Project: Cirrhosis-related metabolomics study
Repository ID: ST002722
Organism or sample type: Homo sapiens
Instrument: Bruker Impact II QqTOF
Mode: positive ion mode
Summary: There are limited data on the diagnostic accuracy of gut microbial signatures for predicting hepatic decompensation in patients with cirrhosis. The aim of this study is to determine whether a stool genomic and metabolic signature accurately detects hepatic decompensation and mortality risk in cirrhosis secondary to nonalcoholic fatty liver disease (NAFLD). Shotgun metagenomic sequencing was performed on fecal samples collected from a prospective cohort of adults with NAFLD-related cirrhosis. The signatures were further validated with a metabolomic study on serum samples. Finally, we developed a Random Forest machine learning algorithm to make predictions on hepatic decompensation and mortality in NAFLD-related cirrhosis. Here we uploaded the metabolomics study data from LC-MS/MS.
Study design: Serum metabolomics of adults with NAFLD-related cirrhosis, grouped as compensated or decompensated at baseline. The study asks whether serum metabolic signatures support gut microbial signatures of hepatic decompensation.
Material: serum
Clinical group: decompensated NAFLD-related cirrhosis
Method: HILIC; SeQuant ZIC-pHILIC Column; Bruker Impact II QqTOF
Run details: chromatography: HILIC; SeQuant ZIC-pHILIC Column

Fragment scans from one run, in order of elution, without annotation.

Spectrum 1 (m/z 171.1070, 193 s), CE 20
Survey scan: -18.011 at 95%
#Product m/z	Height
79.0568	92.6
95.0896	100.0
123.0848	72.9

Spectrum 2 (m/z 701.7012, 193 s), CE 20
#Product m/z	Height
89.0627	100.0
103.0787	48.4
133.0903	65.0
147.1060	55.1
177.1164	40.2
191.1338	30.4

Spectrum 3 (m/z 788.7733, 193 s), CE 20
#Product m/z	Height
89.0631	100.0
103.0785	71.8
129.0963	34.0
133.0895	61.0
145.1268	33.4
147.1053	39.9
159.1425	35.2
191.1315	44.9
359.2258	52.0
428.2891	60.8
517.3420	29.4

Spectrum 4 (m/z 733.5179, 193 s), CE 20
#Product m/z	Height
87.0841	37.1
89.0628	100.0
103.0787	53.4
117.0962	24.1
133.0899	73.2
147.1052	65.8
177.1163	40.1
301.1256	49.1

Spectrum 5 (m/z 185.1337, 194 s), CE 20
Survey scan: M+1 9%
#Product m/z	Height
81.0731	11.8
95.0892	19.0
98.0632	45.8
100.0790	8.9
123.0843	30.6
125.1113	12.1
126.0957	100.0
143.1221	12.3
151.0806	10.6
185.1346	11.4

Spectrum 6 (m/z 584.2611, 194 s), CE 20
#Product m/z	Height
283.1122	5.8
284.1144	3.2
286.1356	14.4
287.1403	3.6
295.1136	6.1
296.1182	4.9
297.1262	5.5
298.1323	2.3
299.1445	100.0
300.1481	18.0
523.2406	2.4
581.2466	7.6
582.2528	27.3

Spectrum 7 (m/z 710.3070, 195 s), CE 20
#Product m/z	Height
89.0630	100.0
101.0991	29.8
103.0779	66.0
133.0901	97.4
147.1075	40.8
177.1163	24.0
191.1325	24.7

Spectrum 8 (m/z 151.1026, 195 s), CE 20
#Product m/z	Height
123.0850	100.0

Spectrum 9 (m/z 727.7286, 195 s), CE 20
#Product m/z	Height
89.0630	100.0
101.0629	18.8
103.0785	49.0
133.0899	70.9
147.1056	31.8
177.1160	18.7
191.1312	20.7
205.1479	19.5
299.1439	20.5
301.1239	94.3

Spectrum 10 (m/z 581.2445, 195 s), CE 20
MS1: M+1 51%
#Product m/z	Height
253.1024	8.3
283.1136	20.3
284.1190	5.2
286.1360	22.8
295.1138	36.7
296.1167	7.1
297.1279	11.1
299.1441	86.3
300.1467	8.5
369.3573	4.9
522.2429	4.7
537.2594	10.8
538.2668	6.3
581.2471	100.0

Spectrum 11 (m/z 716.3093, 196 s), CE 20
#Product m/z	Height
89.0628	100.0
103.0785	50.8
133.0900	72.6
147.1053	44.8
191.1318	31.4
359.2295	39.0
431.1898	26.4

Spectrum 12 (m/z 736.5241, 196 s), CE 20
#Product m/z	Height
87.0476	27.6
87.0830	27.5
89.0628	100.0
101.0641	32.7
103.0783	87.1
133.0889	88.7
145.1249	32.4
147.1049	47.9
177.1178	45.9
191.1330	33.7

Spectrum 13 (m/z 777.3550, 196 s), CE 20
#Product m/z	Height
89.0628	100.0
101.0629	26.5
103.0790	58.2
133.0901	64.3
147.1068	27.3
177.1168	27.8
205.1482	23.4
315.1379	33.5
333.1515	25.7

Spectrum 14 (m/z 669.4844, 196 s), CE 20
#Product m/z	Height
89.0626	100.0
103.0793	46.8
133.0904	74.0
147.1071	47.8
315.1404	96.8
443.3619	32.3

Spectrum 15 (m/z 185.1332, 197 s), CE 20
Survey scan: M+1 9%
#Product m/z	Height
69.0365	1.8
70.0681	3.7
95.0887	3.1
98.0633	36.1
99.0662	2.7
100.0788	8.6
123.0840	4.8
125.1110	11.1
126.0951	100.0
127.0984	7.8
143.1218	11.1
185.1328	9.6

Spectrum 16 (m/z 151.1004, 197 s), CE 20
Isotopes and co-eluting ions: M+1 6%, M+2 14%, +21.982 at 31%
#Product m/z	Height
89.0639	70.1
123.0838	100.0

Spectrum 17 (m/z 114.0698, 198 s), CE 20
#Product m/z	Height
70.0677	100.0

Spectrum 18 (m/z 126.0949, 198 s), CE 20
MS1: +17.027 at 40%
#Product m/z	Height
70.0677	41.2
98.0632	43.7
126.0939	100.0

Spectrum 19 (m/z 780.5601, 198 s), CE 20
#Product m/z	Height
87.0466	27.0
89.0630	100.0
103.0795	51.1
133.0899	77.4
147.1057	52.6
177.1181	32.3
301.1235	28.7
315.1385	53.0
333.1500	34.7

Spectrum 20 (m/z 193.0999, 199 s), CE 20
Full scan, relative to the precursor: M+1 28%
#Product m/z	Height
109.0795	33.9
128.1111	100.0

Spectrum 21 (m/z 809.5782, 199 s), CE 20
#Product m/z	Height
89.0626	100.0
103.0794	34.7
133.0903	87.3
147.1047	46.6
191.1326	48.4
315.1396	84.7

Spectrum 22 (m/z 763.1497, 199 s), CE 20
#Product m/z	Height
87.0476	30.6
89.0629	100.0
103.0782	91.8
133.0903	70.8
147.1056	42.7
191.1338	33.7
315.1372	54.2
333.1512	33.1

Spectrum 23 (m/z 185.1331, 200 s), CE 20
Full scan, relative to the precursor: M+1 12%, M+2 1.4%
#Product m/z	Height
69.0365	1.5
70.0677	3.3
81.0730	1.1
98.0630	35.3
99.0673	1.6
100.0791	7.2
123.0843	2.2
125.1111	12.8
126.0951	100.0
127.0982	7.3
143.1222	13.2
185.1331	9.3

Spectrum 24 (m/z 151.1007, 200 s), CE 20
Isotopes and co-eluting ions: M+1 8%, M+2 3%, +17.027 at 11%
#Product m/z	Height
89.0626	100.0

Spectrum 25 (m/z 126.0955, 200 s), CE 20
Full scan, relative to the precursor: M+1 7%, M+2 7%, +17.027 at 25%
#Product m/z	Height
69.0367	36.1
70.0684	60.3
98.0632	100.0
126.0954	66.8

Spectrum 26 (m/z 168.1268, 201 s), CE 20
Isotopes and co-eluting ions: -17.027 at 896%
#Product m/z	Height
89.0628	100.0
95.0888	5.0
107.0736	5.8
123.0858	5.2
133.0904	8.2
151.1009	28.3

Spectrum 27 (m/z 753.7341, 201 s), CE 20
#Product m/z	Height
89.0626	100.0
103.0778	40.7
133.0894	72.7
147.1061	35.0
191.1338	27.5

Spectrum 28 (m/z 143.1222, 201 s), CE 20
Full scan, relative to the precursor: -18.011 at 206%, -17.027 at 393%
#Product m/z	Height
98.0641	78.7
126.0955	100.0

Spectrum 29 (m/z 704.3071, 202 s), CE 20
#Product m/z	Height
89.0624	100.0
101.0632	22.3
103.0785	47.9
133.0896	73.8
147.1052	31.2
177.1155	23.0

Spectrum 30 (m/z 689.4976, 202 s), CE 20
#Product m/z	Height
89.0632	100.0
103.0792	50.4
133.0897	57.9
147.1063	34.3
177.1171	29.2

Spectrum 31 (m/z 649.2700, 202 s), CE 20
#Product m/z	Height
89.0632	100.0
103.0779	34.5
133.0888	55.0
299.1458	68.1
315.1415	79.1
333.1491	49.0

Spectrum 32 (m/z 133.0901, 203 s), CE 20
#Product m/z	Height
86.1000	100.0

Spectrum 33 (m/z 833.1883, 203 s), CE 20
#Product m/z	Height
89.0626	26.4
103.0783	22.9
133.0890	18.2
147.1068	19.6
177.1166	12.0
315.1407	16.2
333.1505	100.0
334.1549	12.9

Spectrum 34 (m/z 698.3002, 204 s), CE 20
#Product m/z	Height
89.0630	100.0
103.0788	56.6
133.0894	60.3
147.1050	24.0
177.1163	28.1
191.1318	28.6

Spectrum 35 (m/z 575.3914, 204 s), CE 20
#Product m/z	Height
504.3201	100.0
505.3257	36.1
522.3315	70.0
540.3474	39.6
558.3558	48.2

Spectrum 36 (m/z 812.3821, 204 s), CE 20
#Product m/z	Height
89.0630	48.9
103.0789	41.7
133.0893	60.2
191.1333	32.4
315.1395	100.0
316.1417	22.7

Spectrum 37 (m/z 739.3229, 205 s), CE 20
#Product m/z	Height
89.0624	100.0
101.0625	25.0
103.0789	79.4
117.0941	25.3
133.0902	65.0
147.1066	34.3
177.1169	27.5
191.1325	29.4
315.1396	91.0

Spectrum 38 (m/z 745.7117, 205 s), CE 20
#Product m/z	Height
87.0464	29.8
89.0622	100.0
103.0788	77.1
133.0898	67.2
147.1055	42.4
191.1310	30.6
301.1233	30.7
315.1410	57.7

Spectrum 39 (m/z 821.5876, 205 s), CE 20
#Product m/z	Height
87.0832	56.5
89.0630	97.1
103.0785	80.1
133.0907	100.0

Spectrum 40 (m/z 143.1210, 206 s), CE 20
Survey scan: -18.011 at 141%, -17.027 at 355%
#Product m/z	Height
70.0679	27.5
98.0638	53.9
126.0954	100.0

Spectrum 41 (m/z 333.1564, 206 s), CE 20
#Product m/z	Height
101.0265	39.7
136.0799	50.8
162.0973	49.6
174.0952	54.1
186.0970	40.9
188.0754	36.0
190.0914	48.3
191.0864	51.0
231.1160	47.8
241.1011	34.1
255.1166	79.3
283.1127	64.9
301.1218	73.2
313.1290	33.1
315.1401	100.0

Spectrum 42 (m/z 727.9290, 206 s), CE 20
#Product m/z	Height
89.0627	100.0
103.0790	39.3
117.0951	24.5
133.0897	84.8
147.1063	43.5
177.1174	27.5
301.1233	69.1

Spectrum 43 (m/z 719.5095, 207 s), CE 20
#Product m/z	Height
87.0835	24.2
89.0622	100.0
101.0626	21.4
103.0785	70.2
133.0897	70.2
147.1058	49.0

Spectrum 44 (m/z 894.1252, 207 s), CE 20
#Product m/z	Height
89.0624	100.0

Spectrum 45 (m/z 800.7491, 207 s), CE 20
#Product m/z	Height
89.0628	67.2
103.0788	39.7
133.0893	62.6
147.1063	26.2
177.1169	31.1
301.1237	100.0
302.1273	21.3
333.1512	25.4

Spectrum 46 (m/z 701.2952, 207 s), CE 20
#Product m/z	Height
87.0468	23.4
89.0628	100.0
101.0978	24.0
103.0788	54.4
133.0892	66.3
147.1060	48.3
191.1324	27.6

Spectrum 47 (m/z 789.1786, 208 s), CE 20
#Product m/z	Height
89.0626	100.0
103.0787	40.4
133.0906	62.5
147.1064	45.1
159.1423	21.7
191.1325	29.5

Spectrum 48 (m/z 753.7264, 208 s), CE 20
#Product m/z	Height
89.0625	100.0
101.0993	21.3
103.0792	37.2
117.0951	25.6
131.1119	21.6
133.0897	77.1
147.1053	52.4
177.1160	26.1
191.1312	29.4
205.1474	21.5

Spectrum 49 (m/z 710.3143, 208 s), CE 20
#Product m/z	Height
87.0828	46.2
89.0630	100.0
103.0790	48.4
133.0891	79.8
147.1052	32.5
177.1175	30.4
191.1335	38.1

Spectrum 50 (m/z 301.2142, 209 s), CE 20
#Product m/z	Height
114.0949	100.0
131.1215	20.4
242.1797	22.2
255.1175	24.5
283.2068	20.7
299.1431	25.5

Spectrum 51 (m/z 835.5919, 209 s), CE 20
#Product m/z	Height
89.0623	69.7
101.0630	23.9
103.0787	37.8
133.0898	41.3
147.1068	21.2
191.1318	30.8
333.1534	100.0
334.1556	35.4

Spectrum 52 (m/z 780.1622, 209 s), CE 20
#Product m/z	Height
87.0834	44.4
89.0634	98.1
103.0786	82.4
133.0900	100.0
147.1057	76.1
177.1168	31.3
191.1312	30.5
315.1380	29.0
333.1496	53.4

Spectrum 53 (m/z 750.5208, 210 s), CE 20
#Product m/z	Height
87.0468	21.3
89.0627	100.0
103.0782	55.3
133.0899	56.1
147.1061	44.1
177.1159	21.6
191.1326	30.3
301.1234	24.5

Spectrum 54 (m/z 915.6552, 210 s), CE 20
#Product m/z	Height
89.0629	47.8
133.0895	42.7
583.2615	100.0
585.2694	58.7

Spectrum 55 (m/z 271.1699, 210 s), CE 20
#Product m/z	Height
84.0474	46.9
129.0703	28.9
130.0539	100.0
147.0805	37.2

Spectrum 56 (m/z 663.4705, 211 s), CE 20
#Product m/z	Height
89.0625	100.0
103.0775	30.1
133.0895	72.5
147.1061	41.6
315.1413	71.3
333.1171	29.7
333.1479	47.8
443.1517	46.5
647.2379	37.8

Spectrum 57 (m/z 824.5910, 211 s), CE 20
#Product m/z	Height
89.0628	100.0
103.0781	59.8
133.0902	90.0
147.1059	59.3
177.1163	46.8
333.1490	41.9

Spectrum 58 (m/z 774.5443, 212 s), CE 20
#Product m/z	Height
87.0832	26.8
89.0629	100.0
103.0787	37.5
133.0903	53.6
147.1064	26.4
159.1425	20.3
177.1162	25.2
205.1483	20.1

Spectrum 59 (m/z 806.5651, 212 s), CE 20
#Product m/z	Height
89.0629	100.0
101.0999	45.7
103.0783	89.5
133.0903	67.0
147.1069	50.3
177.1171	40.2
191.1334	35.0

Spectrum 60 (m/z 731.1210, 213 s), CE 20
#Product m/z	Height
89.0630	100.0
103.0796	63.5
133.0897	65.2
147.1051	55.8
177.1154	36.3
205.1488	28.6
301.1238	42.5
